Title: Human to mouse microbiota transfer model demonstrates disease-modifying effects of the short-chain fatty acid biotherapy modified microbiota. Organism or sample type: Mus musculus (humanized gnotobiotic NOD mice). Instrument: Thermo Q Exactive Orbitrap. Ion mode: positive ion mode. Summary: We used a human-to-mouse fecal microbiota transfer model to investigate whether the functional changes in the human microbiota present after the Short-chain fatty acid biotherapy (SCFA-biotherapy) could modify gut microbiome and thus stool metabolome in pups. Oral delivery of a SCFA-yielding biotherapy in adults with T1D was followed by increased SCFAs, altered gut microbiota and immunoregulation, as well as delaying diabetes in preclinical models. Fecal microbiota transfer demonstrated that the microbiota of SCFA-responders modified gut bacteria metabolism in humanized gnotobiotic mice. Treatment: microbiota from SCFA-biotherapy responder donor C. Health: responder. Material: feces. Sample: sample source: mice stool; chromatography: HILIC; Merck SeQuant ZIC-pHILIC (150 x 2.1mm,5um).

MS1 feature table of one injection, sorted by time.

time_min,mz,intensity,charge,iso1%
3.26,554.350,1.6e6,-,-
3.27,796.596,2.5e6,-,-
3.27,806.569,2.2e6,1,60
3.27,594.511,1.9e6,-,-
3.27,686.595,1.3e6,1,40
3.27,644.513,1.2e6,-,-
3.27,826.370,1.2e6,1,34
3.27,632.527,1.0e6,-,-
3.29,782.570,4.8e6,1,49
3.29,634.542,4.5e6,-,-
3.29,570.481,3.5e6,1,28
3.29,602.500,2.7e6,1,39
3.29,628.516,2.4e6,-,-
3.29,739.501,1.8e6,-,-
3.29,556.531,1.7e6,1,42
3.29,447.348,1.6e6,1,36
3.29,611.488,1.6e6,-,-
3.29,998.446,1.5e6,-,-
3.29,760.585,1.4e6,1,64
3.29,447.382,1.2e6,-,-
3.29,460.416,1.2e6,-,-
3.30,427.358,4.5e6,1,34
3.30,165.091,2.4e6,-,-
3.30,464.411,1.7e6,1,40
3.30,570.546,1.4e6,1,47
3.30,435.347,1.3e6,-,-
3.30,419.353,1.3e6,-,-
3.30,785.590,1.2e6,1,55
3.30,543.462,1.2e6,-,-
3.30,449.364,1.2e6,-,-
3.30,498.327,1.1e6,-,-
3.32,511.303,3.0e6,-,-
3.32,415.358,2.4e6,-,-
3.32,433.286,2.2e6,-,-
3.32,758.569,2.0e6,1,78
3.32,385.348,1.7e6,-,-
3.32,780.552,1.7e6,-,-
3.32,450.395,1.6e6,-,-
3.32,513.318,1.1e6,-,-
3.33,463.380,4.4e6,1,48
3.33,480.406,2.1e6,1,39
3.33,452.374,1.5e6,-,-
3.33,878.569,1.4e6,-,-
3.33,412.366,1.3e6,-,-
3.33,793.594,1.3e6,-,-
3.33,959.650,9.6e5,1,92
3.35,466.390,4.2e6,1,36
3.35,461.364,2.2e6,-,-
3.35,151.076,2.0e6,-,-
3.35,585.473,1.9e6,-,-
3.35,328.234,1.5e6,-,-
3.35,413.342,1.2e6,-,-
3.35,512.337,1.1e6,-,-
3.35,431.382,9.7e5,-,-
3.36,497.324,3.9e6,-,-
3.36,431.353,2.5e6,1,39
3.36,459.348,2.1e6,-,-
3.36,399.363,2.1e6,-,-
3.36,485.289,2.0e6,-,-
3.36,394.260,1.8e6,-,-
3.36,338.342,1.8e6,-,-
3.36,311.238,1.6e6,-,-
3.36,409.331,1.5e6,-,-
3.36,425.342,1.2e6,-,-
3.36,626.501,1.1e6,-,-
3.36,444.351,1.0e6,-,-
3.38,411.363,4.7e6,-,-
3.38,339.290,1.9e6,-,-
3.38,958.647,1.9e6,-,-
3.38,509.291,1.7e6,-,-
3.38,441.338,1.6e6,-,-
3.38,710.575,1.1e6,-,-
3.38,367.285,1.0e6,-,-
3.38,512.304,1.0e6,-,-
3.38,458.329,1.0e6,-,-
3.39,357.301,5.3e6,-,-
3.39,396.311,4.3e6,-,-
3.39,537.286,3.2e6,-,-
3.39,379.285,2.2e6,-,-
3.39,733.576,2.2e6,-,-
3.39,460.346,1.5e6,-,-
3.39,363.273,1.3e6,-,-
3.41,493.294,3.9e6,-,-
3.41,401.342,2.5e6,-,-
3.41,784.585,2.3e6,-,-
3.41,199.170,2.1e6,-,-
3.41,476.341,1.1e6,-,-
3.41,559.459,1.0e6,-,-
3.41,397.347,1.0e6,-,-
3.41,395.172,1.0e6,-,-
3.42,680.480,2.8e6,-,-
3.42,284.267,2.0e6,-,-
3.42,441.301,1.9e6,-,-
3.42,559.386,1.6e6,-,-
3.42,405.301,1.6e6,1,42
3.42,417.337,1.4e6,-,-
3.42,383.332,1.4e6,-,-
3.42,397.216,1.4e6,-,-
3.42,364.285,1.3e6,-,-
3.42,528.332,1.3e6,-,-
